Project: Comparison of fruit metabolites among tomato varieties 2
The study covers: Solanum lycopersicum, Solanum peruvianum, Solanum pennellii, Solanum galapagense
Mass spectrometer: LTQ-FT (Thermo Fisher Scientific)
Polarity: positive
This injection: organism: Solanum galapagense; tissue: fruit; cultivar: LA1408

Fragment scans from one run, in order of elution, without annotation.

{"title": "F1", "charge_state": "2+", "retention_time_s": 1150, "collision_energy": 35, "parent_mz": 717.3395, "mass_to_charge": [217.2903,308.1011,324.2201,343.2538,422.4332,451.2165,458.6364,464.3007,482.5563,493.1798,537.0916,552.1025,555.1997,568.2535,584.3559,590.5880,608.3007,629.4603,644.9115,661.7236,683.5447,699.1196,700.3043,814.7809,875.3312,1067.0349,1101.6658,1138.6609], "RelativeIntensity": [0.241,0.421,0.297,0.505,0.256,0.145,0.216,0.130,0.158,0.521,0.913,0.464,0.158,0.600,0.478,0.380,0.723,0.806,0.683,0.365,0.418,0.612,0.529,1.000,0.407,0.172,0.773,0.241]}

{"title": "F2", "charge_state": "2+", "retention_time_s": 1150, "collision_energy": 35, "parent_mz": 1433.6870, "mass_to_charge": [592.4814,754.4623,916.4955,1030.5072,1031.5469,1048.4756,1049.5876,1090.3661,1108.4596,1210.5558,1211.6337,1270.4000,1271.6682,1372.5278,1373.4999,1414.5861,1415.6770], "RelativeIntensity": [0.034,0.040,0.030,0.060,0.027,0.152,0.067,0.025,0.050,0.080,0.048,0.032,0.029,1.000,0.751,0.029,0.030]}

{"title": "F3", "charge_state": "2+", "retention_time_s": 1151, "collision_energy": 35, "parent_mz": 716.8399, "mass_to_charge": [227.2202,314.0919,336.0683,358.3092,392.6992,399.1077,400.3683,488.4813,490.1400,491.2490,534.6586,537.5551,540.7647,542.1121,552.0084,553.3101,554.3223,558.5516,569.4420,584.7142,587.2980,618.9628,632.3148,635.5645,641.0486,672.3395,673.2025,680.2432,698.1086,790.5490,814.4551,853.2148,918.4979,932.3046,979.8259,1037.1053], "RelativeIntensity": [0.218,0.120,0.182,0.136,0.143,0.202,0.107,0.202,0.159,0.221,0.117,0.214,0.108,0.613,0.169,0.289,0.987,0.327,0.139,0.165,0.464,0.448,0.191,0.573,0.218,1.000,0.202,0.202,0.846,0.308,0.100,0.359,0.196,0.159,0.438,0.203]}

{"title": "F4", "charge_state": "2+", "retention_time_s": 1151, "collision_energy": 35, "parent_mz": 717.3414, "mass_to_charge": [328.3935,357.4016,361.0026,374.8473,443.2210,468.3182,470.6534,484.7621,492.9826,506.3915,520.2416,523.2736,537.1417,542.4178,555.3256,556.4652,595.2112,595.9545,618.7454,619.6070,657.8223,658.6313,667.1990,674.6016,698.3666,699.3810,752.4373,785.9951,803.3688,864.9717,925.3962,977.6873,1053.2100,1096.3051,1268.3765,1322.5420], "RelativeIntensity": [0.170,0.133,0.129,0.245,0.197,0.136,0.153,0.346,0.272,0.181,0.170,0.184,0.957,0.393,0.572,0.777,0.394,0.128,0.239,0.145,0.484,0.129,1.000,0.153,0.173,0.195,0.173,0.252,0.358,0.421,0.125,0.194,0.254,0.147,0.417,0.271]}

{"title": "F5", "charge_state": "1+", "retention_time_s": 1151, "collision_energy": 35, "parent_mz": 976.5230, "mass_to_charge": [545.2215,574.3843,592.3887,634.3828,652.4022,754.5149,814.4152,916.4774,958.4167], "RelativeIntensity": [0.028,0.099,0.176,0.031,0.047,0.117,0.034,1.000,0.025]}

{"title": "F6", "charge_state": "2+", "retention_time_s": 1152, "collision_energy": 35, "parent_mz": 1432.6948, "mass_to_charge": [592.4609,754.5033,916.4661,1030.4867,1048.4655,1108.5356,1210.6671,1270.6040,1372.4691,1414.6045], "RelativeIntensity": [0.027,0.034,0.028,0.053,0.123,0.040,0.088,0.028,1.000,0.031]}

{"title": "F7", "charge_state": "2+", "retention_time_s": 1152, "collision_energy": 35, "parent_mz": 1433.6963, "mass_to_charge": [754.3696,916.4619,917.4854,1030.4370,1031.5385,1048.4089,1049.5244,1091.6050,1210.4843,1211.5801,1271.5483,1372.4562,1373.5563,1415.5543], "RelativeIntensity": [0.028,0.022,0.020,0.050,0.036,0.085,0.091,0.023,0.053,0.087,0.030,0.476,1.000,0.025]}

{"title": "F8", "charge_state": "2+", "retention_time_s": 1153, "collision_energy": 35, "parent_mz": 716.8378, "mass_to_charge": [268.2766,325.9430,467.2338,469.0636,484.1908,484.8371,518.0706,522.9649,532.8419,536.9733,542.0599,555.4246,577.0380,588.3813,598.5130,600.1965,606.5661,612.9261,646.3686,656.2865,658.8773,672.4197,687.3065,694.3663,698.4824,700.3030,809.4901,814.7128,849.3899,859.6721,871.5493,883.8849,888.0466,924.0264,987.4492,1267.6106], "RelativeIntensity": [0.588,0.318,0.218,0.522,0.708,0.404,0.347,0.802,0.245,0.496,0.338,0.654,0.452,0.245,0.571,0.262,0.225,0.381,0.274,0.261,0.285,0.463,0.229,1.000,0.694,0.237,0.561,0.723,0.776,0.217,0.542,0.422,0.337,0.250,0.293,0.331]}

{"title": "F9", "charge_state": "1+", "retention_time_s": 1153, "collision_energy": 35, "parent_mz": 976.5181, "mass_to_charge": [545.3420,574.3570,592.4914,634.3158,652.4013,754.3698,916.4086,958.5085], "RelativeIntensity": [0.026,0.087,0.153,0.034,0.057,0.102,1.000,0.020]}

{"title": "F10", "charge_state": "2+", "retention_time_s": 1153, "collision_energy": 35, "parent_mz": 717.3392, "mass_to_charge": [260.9977,271.2472,296.2761,308.1010,505.4245,523.4003,527.3997,531.5226,536.8962,541.9235,547.0646,555.1024,585.8011,593.7559,601.9553,620.3865,635.3750,658.4456,673.8383,693.5026,698.4676,699.3071,708.2930,759.3459,778.9302,814.3958,864.0644,877.4624,894.6102,948.3267,978.7101,997.4206,1054.6810,1060.6206,1091.1323,1104.5823], "RelativeIntensity": [0.185,0.263,0.225,0.164,0.178,0.204,0.256,0.592,0.428,0.734,0.327,0.517,0.372,0.307,0.242,0.431,0.379,0.291,1.000,0.284,0.228,0.536,0.413,0.164,0.221,0.228,0.282,0.461,0.216,0.313,0.230,0.822,0.229,0.357,0.307,0.167]}

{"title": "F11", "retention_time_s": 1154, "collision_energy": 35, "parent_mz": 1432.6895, "mass_to_charge": [754.4298,916.4197,1030.5573,1048.5094,1108.4277,1210.5269,1270.4359,1372.5026,1414.4622], "RelativeIntensity": [0.041,0.039,0.042,0.116,0.035,0.086,0.031,1.000,0.031]}

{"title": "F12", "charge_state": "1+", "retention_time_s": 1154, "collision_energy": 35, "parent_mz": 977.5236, "mass_to_charge": [545.3687,574.3852,575.4847,592.4847,593.5191,634.4155,635.3748,652.4175,653.4573,754.4252,755.4224,916.4456,917.4970,958.4666,959.5095], "RelativeIntensity": [0.039,0.109,0.057,0.194,0.113,0.035,0.028,0.060,0.035,0.088,0.079,1.000,0.895,0.022,0.020]}

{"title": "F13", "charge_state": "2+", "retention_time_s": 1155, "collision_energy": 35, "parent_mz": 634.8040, "mass_to_charge": [221.2245,255.2414,274.1515,333.2122,369.1968,383.3570,395.3033,396.7416,397.3488,415.2362,423.2365,436.4208,470.9395,472.4097,473.4177,474.3305,481.4028,486.4568,492.0342,508.5828,525.6238,544.3403,556.3958,557.4973,558.2214,574.4899,575.5134,590.4940,599.3277,600.3209,603.3858,614.9114,616.2557,617.3224,730.8457,892.5203], "RelativeIntensity": [0.306,0.082,0.062,0.099,0.057,0.082,0.089,0.080,0.185,0.102,0.103,0.164,0.078,0.097,0.102,0.203,0.096,0.096,0.080,0.087,0.104,0.065,0.415,0.077,0.068,0.914,0.113,0.088,0.453,0.205,0.215,0.061,1.000,0.423,0.139,0.087]}

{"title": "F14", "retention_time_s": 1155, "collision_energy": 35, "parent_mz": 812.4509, "mass_to_charge": [572.4897,590.3544,632.3865,650.3279,752.3598], "RelativeIntensity": [0.074,0.075,0.042,0.029,1.000]}

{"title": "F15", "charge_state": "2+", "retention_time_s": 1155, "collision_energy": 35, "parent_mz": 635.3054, "mass_to_charge": [193.2649,220.9575,307.1300,324.2174,334.5326,394.3229,395.5787,397.0908,411.9243,415.2206,421.1315,423.2323,437.8011,474.3787,482.1026,488.9468,490.4192,533.6108,537.1732,557.4501,558.3893,574.3331,575.3746,578.5168,590.4597,591.2817,600.3746,603.3398,616.4351,617.3320,619.6533,625.6425,761.2933,774.9176,779.8702,1055.9204], "RelativeIntensity": [0.128,0.253,0.082,0.101,0.183,0.101,0.228,1.000,0.128,0.306,0.166,0.430,0.089,0.148,0.114,0.089,0.083,0.093,0.131,0.354,0.140,0.079,0.866,0.144,0.261,0.198,0.278,0.606,0.103,0.945,0.198,0.199,0.240,0.208,0.156,0.122]}

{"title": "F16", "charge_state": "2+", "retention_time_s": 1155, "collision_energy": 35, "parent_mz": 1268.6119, "mass_to_charge": [572.3503,590.4880,752.3129,1028.4497,1046.5269,1076.4642,1106.4460,1208.4441,1250.4741], "RelativeIntensity": [0.031,0.090,0.069,0.031,0.087,0.021,0.031,1.000,0.034]}

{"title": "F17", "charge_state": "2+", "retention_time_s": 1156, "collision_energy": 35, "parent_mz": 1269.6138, "mass_to_charge": [572.2886,590.3676,591.4318,752.3618,753.5209,1028.3971,1029.4868,1046.3640,1047.4731,1077.4717,1089.3936,1107.4727,1208.6147,1209.4633,1251.5946], "RelativeIntensity": [0.034,0.085,0.063,0.051,0.072,0.020,0.038,0.056,0.116,0.022,0.025,0.038,0.509,1.000,0.043]}

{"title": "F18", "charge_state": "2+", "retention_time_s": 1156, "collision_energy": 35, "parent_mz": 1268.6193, "mass_to_charge": [572.4186,590.3718,752.4363,812.3645,1028.3398,1046.5198,1088.3130,1106.5411,1208.4673,1250.6072], "RelativeIntensity": [0.033,0.090,0.071,0.021,0.035,0.118,0.022,0.044,1.000,0.028]}

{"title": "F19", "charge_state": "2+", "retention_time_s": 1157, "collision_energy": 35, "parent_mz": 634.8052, "mass_to_charge": [255.2690,273.4080,395.5705,396.6259,412.5540,421.2568,454.3486,464.1403,472.3859,473.1025,486.2285,556.3893,572.4219,574.3940,575.4750,577.0511,616.3425], "RelativeIntensity": [0.043,0.026,0.032,0.020,0.022,0.023,0.022,0.033,0.108,0.039,0.032,0.034,0.026,1.000,0.088,0.054,0.224]}

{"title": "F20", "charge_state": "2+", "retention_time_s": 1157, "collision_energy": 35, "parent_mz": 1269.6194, "mass_to_charge": [590.3752,591.4191,752.4126,753.4784,1029.5184,1046.4963,1047.4371,1107.4604,1208.6150,1209.4784,1251.5195], "RelativeIntensity": [0.053,0.051,0.046,0.054,0.036,0.042,0.096,0.033,0.333,1.000,0.030]}

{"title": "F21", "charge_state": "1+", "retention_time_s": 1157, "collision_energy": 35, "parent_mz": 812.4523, "mass_to_charge": [572.3447,590.4149,632.3878,650.3420,752.3829], "RelativeIntensity": [0.075,0.076,0.035,0.025,1.000]}

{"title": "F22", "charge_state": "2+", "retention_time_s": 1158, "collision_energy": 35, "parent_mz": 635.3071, "mass_to_charge": [200.2383,211.2813,214.1936,226.3178,253.9158,255.1290,273.1839,274.1685,286.5034,288.2402,302.3125,362.2504,376.1462,394.4298,413.2799,428.6199,435.4003,436.4297,454.2196,471.5045,472.9265,482.2289,574.3342,575.4218,584.9688,587.6935,592.4937,605.3160,616.8855], "RelativeIntensity": [0.057,0.063,0.078,0.038,0.028,0.105,0.091,0.030,0.024,0.036,0.078,0.029,0.039,0.059,0.045,0.050,0.071,0.098,0.026,0.051,0.199,0.035,0.711,1.000,0.025,0.024,0.115,0.051,0.061]}

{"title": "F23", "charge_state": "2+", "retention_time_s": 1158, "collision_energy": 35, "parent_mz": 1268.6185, "mass_to_charge": [572.4705,590.4178,752.4837,1028.4700,1046.5151,1076.4363,1088.4939,1106.3921,1208.4669,1250.6102], "RelativeIntensity": [0.030,0.091,0.081,0.031,0.102,0.021,0.023,0.029,1.000,0.029]}

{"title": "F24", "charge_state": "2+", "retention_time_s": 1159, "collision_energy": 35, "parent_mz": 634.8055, "mass_to_charge": [255.2811,273.3537,412.4368,472.6741,556.3532,574.3914,575.4401,576.9625,616.4119], "RelativeIntensity": [0.046,0.030,0.022,0.028,0.029,1.000,0.119,0.031,0.126]}

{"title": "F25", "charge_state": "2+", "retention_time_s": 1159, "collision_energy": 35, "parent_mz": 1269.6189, "mass_to_charge": [573.3964,590.3528,591.3831,752.4098,753.4901,1029.4580,1046.4235,1047.4298,1107.5874,1208.6133,1209.4922,1251.5332], "RelativeIntensity": [0.020,0.058,0.050,0.046,0.042,0.046,0.035,0.117,0.029,0.242,1.000,0.039]}

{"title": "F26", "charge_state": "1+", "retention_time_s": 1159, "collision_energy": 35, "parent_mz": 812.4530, "mass_to_charge": [572.4098,590.4476,632.3469,650.4056,752.3437], "RelativeIntensity": [0.087,0.076,0.034,0.034,1.000]}

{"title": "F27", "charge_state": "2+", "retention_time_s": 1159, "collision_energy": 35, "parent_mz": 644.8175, "mass_to_charge": [382.9226,406.2139,432.2964,446.1000,583.7197,625.3640,626.5368], "RelativeIntensity": [1.000,0.300,0.292,0.379,0.285,0.395,0.671]}

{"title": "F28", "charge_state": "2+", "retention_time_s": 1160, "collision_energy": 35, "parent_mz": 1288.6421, "mass_to_charge": [592.4301,652.4240,1108.5659,1210.4478,1227.6163,1270.4885], "RelativeIntensity": [0.021,0.024,0.024,0.281,0.034,1.000]}

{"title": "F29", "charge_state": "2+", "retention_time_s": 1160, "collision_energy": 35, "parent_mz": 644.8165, "mass_to_charge": [213.1726,348.2112,430.2270], "RelativeIntensity": [1.000,0.418,0.691]}

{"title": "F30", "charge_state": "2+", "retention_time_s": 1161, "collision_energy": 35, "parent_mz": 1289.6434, "mass_to_charge": [1210.4299,1211.5487,1270.4546,1271.5499], "RelativeIntensity": [0.116,0.174,1.000,0.704]}
